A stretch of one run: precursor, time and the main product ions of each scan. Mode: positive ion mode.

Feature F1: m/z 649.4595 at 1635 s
#m/z;I(rel)
649.458;100
312.300;1
311.296;4
310.283;1
309.280;3

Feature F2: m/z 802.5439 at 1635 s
#m/z;I(rel)
802.543;100
800.567;3
800.066;3
649.457;1
311.287;1
310.284;5
309.280;18
95.086;1
81.070;1
69.070;1

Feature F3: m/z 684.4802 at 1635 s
#m/z;I(rel)
684.480;100
650.964;2
650.463;6
649.961;13
649.459;17
337.311;3
310.284;1
309.279;3

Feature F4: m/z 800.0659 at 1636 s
#m/z;I(rel)
800.066;20
353.306;3
310.284;22
309.280;100
97.102;3
95.086;4
83.085;3
81.070;3
69.070;2
67.055;3

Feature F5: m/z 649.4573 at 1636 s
#m/z;I(rel)
649.458;100
312.299;1
311.296;4
310.283;1
309.280;3

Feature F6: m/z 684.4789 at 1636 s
#m/z;I(rel)
684.480;100
650.964;1
650.462;4
649.961;9
649.459;13
338.314;1
337.311;2
310.284;1
309.281;3

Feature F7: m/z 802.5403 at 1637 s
#m/z;I(rel)
802.543;100
800.567;3
800.066;2
649.458;1
311.289;1
310.284;5
309.280;17
97.102;1
95.086;1
69.070;1

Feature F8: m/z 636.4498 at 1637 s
#m/z;I(rel)
636.451;100
634.459;2
362.926;3
311.297;4
283.263;3
226.952;9
90.977;4

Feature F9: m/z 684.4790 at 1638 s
#m/z;I(rel)
684.480;100
650.964;1
650.462;3
649.961;6
649.459;9
338.316;1
337.311;3
310.283;1
309.280;4

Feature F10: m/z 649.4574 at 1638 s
#m/z;I(rel)
649.459;100
647.534;1
312.299;1
311.296;3
310.283;1
309.280;3

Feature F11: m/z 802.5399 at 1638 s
#m/z;I(rel)
802.543;100
800.568;3
800.067;3
649.457;1
311.287;1
310.284;5
309.280;15
95.086;1
81.070;1
69.070;1

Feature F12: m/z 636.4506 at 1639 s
#m/z;I(rel)
636.451;100
634.457;2
362.929;2
311.296;3
283.264;3
226.952;11
158.964;1
90.977;4

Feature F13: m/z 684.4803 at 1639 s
#m/z;I(rel)
684.480;100
650.965;1
650.463;2
649.960;5
649.459;6
338.315;1
337.312;3
310.284;1
309.280;3

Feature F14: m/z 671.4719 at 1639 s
#m/z;I(rel)
671.472;100
669.512;1
636.955;2
636.450;2
401.941;1
311.296;2
309.281;2
265.964;3
226.953;2
129.988;1

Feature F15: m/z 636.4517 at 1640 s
#m/z;I(rel)
636.452;100
634.458;1
430.916;1
362.928;5
311.295;1
294.941;2
283.264;2
226.953;16
158.965;2
90.977;7

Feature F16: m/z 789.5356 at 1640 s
#m/z;I(rel)
789.534;100
787.556;1
362.927;2
309.281;2
283.264;2
265.964;1
226.952;5
158.966;3
90.977;3

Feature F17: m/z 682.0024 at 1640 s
#m/z;I(rel)
680.465;3
650.963;9
650.462;35
649.959;80
649.458;100
337.311;8
309.280;10
226.952;5

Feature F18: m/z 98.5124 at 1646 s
#m/z;I(rel)
96.010;12
88.005;26
87.004;100
82.997;38
81.937;29
78.999;12
77.999;61
72.937;44
68.994;14
55.935;14

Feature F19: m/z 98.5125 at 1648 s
#m/z;I(rel)
96.010;8
88.005;20
87.004;100
82.997;31
81.938;27
78.999;10
77.999;58
72.937;49
68.994;15
55.935;8

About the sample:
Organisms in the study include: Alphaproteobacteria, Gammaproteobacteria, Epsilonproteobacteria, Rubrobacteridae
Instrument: maXis
Method: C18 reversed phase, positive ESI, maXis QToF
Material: bacterial cells
Extract: acetone extract of biomass
Project: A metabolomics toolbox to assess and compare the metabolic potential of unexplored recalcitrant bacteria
